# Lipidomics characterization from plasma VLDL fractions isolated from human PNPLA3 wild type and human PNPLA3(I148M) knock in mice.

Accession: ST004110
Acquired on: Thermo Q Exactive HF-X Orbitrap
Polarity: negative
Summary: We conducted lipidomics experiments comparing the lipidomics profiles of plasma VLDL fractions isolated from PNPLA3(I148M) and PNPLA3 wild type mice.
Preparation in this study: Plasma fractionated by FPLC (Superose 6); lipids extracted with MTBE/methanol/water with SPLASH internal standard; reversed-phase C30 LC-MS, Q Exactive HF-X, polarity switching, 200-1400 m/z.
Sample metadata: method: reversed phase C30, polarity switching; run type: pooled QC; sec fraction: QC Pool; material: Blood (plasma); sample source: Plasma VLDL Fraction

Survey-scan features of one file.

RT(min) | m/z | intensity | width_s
16.22 | 230.0977 | 1.1e5 | 21
16.22 | 634.8816 | 9.4e4 | 13
16.23 | 202.9179 | 1.1e5 | 36
16.23 | 399.9600 | 8.6e4 | 27
16.25 | 859.6273 | 1.6e5 | 26
16.25 | 458.8948 | 1.0e5 | 13
16.25 | 582.8826 | 8.7e4 | 40
16.28 | 1833.9339 | 1.4e5 | 56
16.28 | 1165.9874 | 8.5e4 | 7
16.29 | 1633.9477 | 1.3e5 | 209
16.31 | 858.6250 | 3.1e5 | 11
16.32 | 562.8745 | 1.2e5 | 10
16.32 | 352.8546 | 9.9e4 | 8
16.32 | 250.1598 | 9.6e4 | 27
16.32 | 247.7953 | 9.4e4 | 25
16.34 | 414.1249 | 1.0e5 | 21
16.34 | 282.9430 | 9.1e4 | 23
16.34 | 1096.8599 | 9.0e4 | 6
16.35 | 498.7854 | 9.2e4 | 8
16.38 | 239.9029 | 1.0e5 | 25
16.38 | 610.8433 | 9.9e4 | 15
16.38 | 534.9318 | 8.8e4 | 5
16.38 | 278.1112 | 8.5e4 | 22
16.40 | 1469.8937 | 1.5e5 | 7
16.40 | 248.7757 | 1.2e5 | 7
16.40 | 287.0695 | 1.1e5 | 16
16.40 | 396.8917 | 9.4e4 | 26
16.40 | 550.9458 | 9.0e4 | 14
16.41 | 249.9639 | 2.3e5 | 18
16.41 | 329.1586 | 1.1e5 | 7
16.41 | 249.1747 | 1.1e5 | 4
16.43 | 248.9495 | 3.2e5 | 22
16.44 | 224.8789 | 1.6e5 | 14
16.44 | 576.8826 | 8.5e4 | 18
16.46 | 249.0512 | 3.2e5 | 7
16.46 | 828.5910 | 1.3e5 | 4
16.46 | 317.0968 | 1.2e5 | 23
16.46 | 640.8106 | 1.1e5 | 57
16.46 | 498.4623 | 1.0e5 | 25
16.49 | 290.1196 | 1.0e5 | 28
16.50 | 224.8762 | 1.6e5 | 20
16.52 | 288.9365 | 8.5e4 | 14
16.53 | 249.9639 | 2.1e5 | 8
16.53 | 287.0694 | 9.6e4 | 10
16.54 | 920.9522 | 1.1e5 | 15
16.57 | 237.0757 | 1.0e5 | 30
16.59 | 581.5330 | 1.2e5 | 8
16.59 | 208.0726 | 1.2e5 | 17
16.59 | 737.5815 | 9.5e4 | 17
16.59 | 486.4239 | 9.4e4 | 28
16.59 | 282.9432 | 8.6e4 | 7
16.61 | 846.6253 | 1.0e5 | 9
16.61 | 362.9416 | 9.9e4 | 27
16.62 | 249.0096 | 2.5e5 | 10
16.63 | 454.4357 | 1.4e5 | 65
16.63 | 249.2190 | 1.0e5 | 6
16.63 | 922.9512 | 8.6e4 | 6
16.65 | 616.8705 | 1.3e5 | 9
16.65 | 232.9320 | 1.0e5 | 20
16.66 | 249.9639 | 2.2e5 | 8
16.66 | 817.6460 | 2.1e5 | 15
16.66 | 300.0817 | 1.2e5 | 7
16.68 | 780.5925 | 1.8e5 | 6
16.68 | 699.4981 | 1.4e5 | 58
16.68 | 243.0606 | 9.5e4 | 7
16.69 | 1366.9790 | 8.8e4 | 14
16.69 | 372.1272 | 8.7e4 | 27
16.72 | 249.9638 | 2.4e5 | 7
16.72 | 690.9555 | 1.1e5 | 31
16.72 | 514.9217 | 9.8e4 | 12
16.72 | 231.1103 | 9.5e4 | 10
16.72 | 227.0281 | 9.4e4 | 14
16.74 | 565.5572 | 1.2e5 | 33
16.74 | 282.9428 | 8.8e4 | 5
16.75 | 498.4623 | 1.0e5 | 12
16.75 | 581.5334 | 1.0e5 | 11
16.77 | 582.9092 | 1.3e5 | 103
16.77 | 317.0968 | 8.8e4 | 8
16.78 | 248.8302 | 1.5e5 | 24
16.78 | 526.4742 | 1.0e5 | 27
16.79 | 590.8984 | 9.8e4 | 24
16.81 | 246.9776 | 9.6e4 | 73
16.81 | 325.9559 | 9.3e4 | 8
16.81 | 625.5772 | 8.7e4 | 27
16.82 | 352.8545 | 3.1e5 | 15
16.82 | 469.7822 | 1.9e5 | 9
16.82 | 498.7862 | 1.8e5 | 5
16.82 | 311.1694 | 1.3e5 | 20
16.82 | 736.5863 | 1.1e5 | 117
16.82 | 235.9193 | 9.3e4 | 14
16.87 | 1095.8551 | 9.6e4 | 26
16.88 | 843.6612 | 2.0e5 | 8
16.90 | 221.9996 | 1.0e5 | 9
16.90 | 472.9364 | 9.4e4 | 16
16.91 | 798.6086 | 3.4e5 | 6
16.91 | 778.5773 | 3.1e5 | 7
16.91 | 471.9440 | 2.2e5 | 9
16.91 | 224.8791 | 1.6e5 | 19
16.91 | 247.7954 | 1.3e5 | 21
16.91 | 250.1598 | 1.2e5 | 22
16.91 | 581.5549 | 1.2e5 | 19
16.91 | 710.6511 | 9.8e4 | 7
16.91 | 228.9054 | 9.5e4 | 11
16.91 | 576.8831 | 8.4e4 | 21
16.93 | 280.0901 | 1.2e5 | 18
16.93 | 658.8206 | 1.0e5 | 6
16.93 | 239.9029 | 9.9e4 | 15
16.94 | 455.1519 | 1.2e5 | 115
16.94 | 498.7859 | 1.1e5 | 5
16.94 | 282.9429 | 9.6e4 | 22
16.94 | 230.0416 | 9.1e4 | 42
16.96 | 304.9146 | 1.5e5 | 20
16.96 | 301.1154 | 1.2e5 | 33
16.96 | 668.6286 | 1.1e5 | 18
16.96 | 806.6027 | 9.4e4 | 11
16.99 | 1482.9075 | 3.5e5 | 7
16.99 | 224.8746 | 1.6e5 | 18
16.99 | 214.4196 | 9.5e4 | 5
16.99 | 514.9212 | 8.5e4 | 11
17.00 | 797.6554 | 2.7e5 | 9
17.00 | 730.5781 | 1.7e5 | 6
17.00 | 993.6526 | 1.7e5 | 8
17.00 | 413.0911 | 1.3e5 | 29
17.00 | 342.0535 | 1.1e5 | 11
17.00 | 868.6462 | 1.1e5 | 10
17.00 | 1533.9569 | 1.0e5 | 29
17.02 | 248.7304 | 3.6e5 | 15
17.02 | 249.2136 | 2.6e5 | 30
17.02 | 1165.9895 | 1.2e5 | 11
17.02 | 458.8949 | 1.2e5 | 12
17.02 | 940.6902 | 9.5e4 | 5
17.03 | 264.9344 | 1.0e5 | 8
17.04 | 498.4626 | 1.3e5 | 10
17.04 | 295.0363 | 1.1e5 | 12
17.04 | 313.0468 | 9.5e4 | 14
17.06 | 539.7879 | 2.4e5 | 5
17.06 | 656.8235 | 1.6e5 | 70
17.06 | 243.0606 | 1.3e5 | 87
17.06 | 920.9531 | 1.1e5 | 6
17.06 | 317.9659 | 9.0e4 | 6
17.06 | 225.8971 | 8.8e4 | 6
17.06 | 1007.8991 | 8.4e4 | 13
17.07 | 287.0697 | 1.2e5 | 28
17.07 | 860.6414 | 1.0e5 | 15
17.09 | 693.6533 | 2.0e5 | 5
17.09 | 500.7858 | 1.7e5 | 5
17.09 | 690.9562 | 1.2e5 | 46
17.09 | 588.8362 | 8.9e4 | 9
17.10 | 249.2204 | 1.7e5 | 12
17.10 | 703.5930 | 1.7e5 | 10
17.10 | 239.9029 | 1.1e5 | 24
17.10 | 514.8943 | 8.5e4 | 5
17.13 | 838.9489 | 1.8e5 | 52
17.13 | 249.1173 | 1.4e5 | 70
17.13 | 534.9319 | 1.2e5 | 25
17.13 | 772.9589 | 1.2e5 | 19
17.13 | 550.9454 | 1.1e5 | 68
17.13 | 472.9369 | 1.0e5 | 9
17.13 | 457.1671 | 9.2e4 | 9
17.13 | 497.4218 | 8.4e4 | 11
17.15 | 288.9366 | 1.2e5 | 32
17.15 | 414.1250 | 1.2e5 | 34
17.15 | 834.6259 | 1.1e5 | 10
17.15 | 427.9721 | 1.0e5 | 32
17.15 | 514.9218 | 8.8e4 | 17
17.16 | 498.4433 | 9.1e4 | 14
17.18 | 369.1033 | 1.7e5 | 54
17.18 | 411.3853 | 1.1e5 | 39
17.18 | 492.8564 | 1.1e5 | 7
17.18 | 498.4625 | 1.0e5 | 39
17.18 | 659.4672 | 9.5e4 | 31
17.18 | 844.6454 | 8.9e4 | 9
17.19 | 539.7877 | 3.5e5 | 4
17.19 | 771.6399 | 1.5e5 | 10
17.19 | 390.8714 | 1.3e5 | 12
17.21 | 899.6496 | 3.4e5 | 8
17.21 | 500.7852 | 3.0e5 | 3
17.21 | 216.1179 | 1.1e5 | 117
17.21 | 1165.9886 | 9.9e4 | 6
17.21 | 737.5831 | 9.0e4 | 25
17.22 | 396.8917 | 1.3e5 | 54
17.22 | 538.5300 | 1.1e5 | 17
17.22 | 710.6505 | 1.1e5 | 14
17.22 | 967.6364 | 1.1e5 | 4
17.24 | 249.9639 | 3.0e5 | 40
17.24 | 702.5882 | 9.6e4 | 6
17.24 | 772.6407 | 9.1e4 | 5
17.25 | 497.4589 | 2.4e5 | 146
17.25 | 232.9320 | 1.3e5 | 49
17.25 | 231.0482 | 9.5e4 | 15
17.25 | 920.9523 | 8.6e4 | 7
17.27 | 248.9368 | 1.6e5 | 4
17.27 | 285.9094 | 9.4e4 | 34
17.28 | 236.1058 | 1.0e5 | 39
17.28 | 610.8433 | 1.0e5 | 10
17.28 | 699.4983 | 8.8e4 | 9
17.29 | 458.8955 | 1.1e5 | 10
17.29 | 280.0900 | 1.1e5 | 16
17.29 | 466.9451 | 8.6e4 | 7
17.31 | 498.7860 | 1.6e5 | 11
